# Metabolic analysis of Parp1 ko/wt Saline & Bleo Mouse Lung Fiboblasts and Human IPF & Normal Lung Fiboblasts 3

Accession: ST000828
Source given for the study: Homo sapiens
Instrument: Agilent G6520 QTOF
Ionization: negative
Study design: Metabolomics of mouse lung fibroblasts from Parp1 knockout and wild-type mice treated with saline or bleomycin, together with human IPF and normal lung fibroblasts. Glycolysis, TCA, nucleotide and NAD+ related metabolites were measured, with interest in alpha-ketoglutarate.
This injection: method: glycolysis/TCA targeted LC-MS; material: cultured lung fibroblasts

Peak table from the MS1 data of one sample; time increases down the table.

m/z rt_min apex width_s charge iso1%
183.004 0.18 1.3e3 16 - -
999.015 0.18 1.1e3 33 - -
937.974 0.18 7.4e2 7 - -
968.999 0.18 7.3e2 54 - -
152.931 0.20 1.6e3 13 - -
952.020 0.20 6.2e2 14 - -
340.990 0.23 6.0e2 9 - -
840.003 0.25 1.4e3 4 - -
481.961 0.25 1.2e3 7 - -
113.021 0.25 9.0e2 51 - -
194.904 0.25 8.8e2 18 - -
723.980 0.25 6.8e2 10 - -
174.988 0.26 8.4e2 26 - -
118.984 0.28 7.8e2 8 - -
960.999 0.28 6.5e2 12 - -
262.062 0.28 6.0e2 19 - -
227.198 0.31 1.5e3 8 - -
199.169 0.31 8.0e2 40 - -
183.001 0.33 9.0e2 10 - -
242.175 0.33 6.9e2 11 - -
223.019 0.38 7.3e2 32 - -
299.000 0.38 7.0e2 14 - -
176.987 0.40 1.5e3 34 - -
293.172 0.40 7.1e2 8 - -
248.045 0.41 1.1e3 7 - -
269.248 0.45 7.6e2 17 - -
449.093 0.46 7.1e2 7 - -
469.949 0.48 6.6e2 6 - -
248.040 0.51 1.2e3 10 - -
262.058 0.53 7.1e2 16 - -
242.175 0.55 1.0e3 8 - -
258.922 0.56 6.2e2 19 - -
417.075 0.58 7.9e2 8 - -
183.005 0.60 8.9e2 24 - -
858.977 0.60 6.5e2 41 - -
709.946 0.60 6.3e2 21 - -
248.043 0.61 1.2e3 10 - -
174.992 0.61 8.7e2 15 - -
177.036 0.63 8.5e2 12 - -
171.101 0.65 1.2e3 13 - -
978.976 0.65 1.0e3 106 - -
135.894 0.65 8.9e2 45 - -
999.020 0.65 8.2e2 40 - -
234.003 0.65 6.8e2 7 - -
345.089 0.66 6.8e2 26 - -
208.071 0.68 1.6e3 107 - -
723.484 0.68 8.8e2 44 2 44
449.098 0.68 6.0e2 25 - -
121.032 0.73 1.2e3 33 - -
171.101 0.75 1.0e3 36 - -
435.082 0.75 7.7e2 61 - -
225.079 0.75 6.2e2 45 - -
208.934 0.80 1.3e3 83 - -
242.218 0.80 6.0e2 8 - -
197.806 0.80 6.0e2 24 - -
345.088 0.81 6.7e2 14 - -
194.906 0.83 1.1e3 25 - -
1031.021 0.83 9.3e2 13 - -
305.019 0.85 1.1e3 19 - -
262.063 0.85 6.0e2 4 - -
129.090 0.90 9.5e2 8 - -
269.248 0.90 8.4e2 17 - -
725.508 0.90 6.8e2 28 - -
286.102 0.90 6.4e2 40 - -
303.231 0.90 6.3e2 24 - -
176.989 0.91 1.3e3 22 - -
298.998 0.93 7.9e2 8 - -
181.006 0.95 7.2e2 23 - -
340.998 0.95 6.8e2 13 - -
174.991 0.98 1.1e3 33 - -
223.019 0.98 7.7e2 24 - -
469.945 0.98 7.4e2 27 - -
984.986 1.01 6.1e2 21 - -
347.009 1.05 9.1e2 27 - -
828.987 1.08 6.5e2 22 - -
316.061 1.11 7.1e2 46 - -
449.100 1.11 6.0e2 26 - -
176.987 1.15 1.5e3 42 - -
210.928 1.16 6.8e2 11 - -
258.920 1.20 9.1e2 31 - -
279.229 1.20 6.2e2 20 - -
305.016 1.21 8.5e2 10 - -
177.040 1.23 8.1e2 37 - -
994.028 1.23 7.3e2 90 - -
156.989 1.26 7.7e2 60 - -
253.219 1.28 1.3e3 10 - -
129.091 1.28 9.8e2 57 - -
1034.988 1.28 9.1e2 55 - -
209.067 1.28 7.0e2 35 - -
194.906 1.30 1.4e3 28 - -
311.167 1.30 1.2e3 48 - -
269.245 1.30 9.2e2 26 - -
183.004 1.30 9.0e2 42 - -
305.018 1.30 8.5e2 21 - -
151.052 1.30 8.2e2 26 - -
150.933 1.31 1.1e3 50 - -
223.019 1.33 7.3e2 20 - -
593.975 1.33 6.8e2 54 - -
112.985 1.35 6.9e2 8 - -
723.974 1.40 8.1e2 13 - -
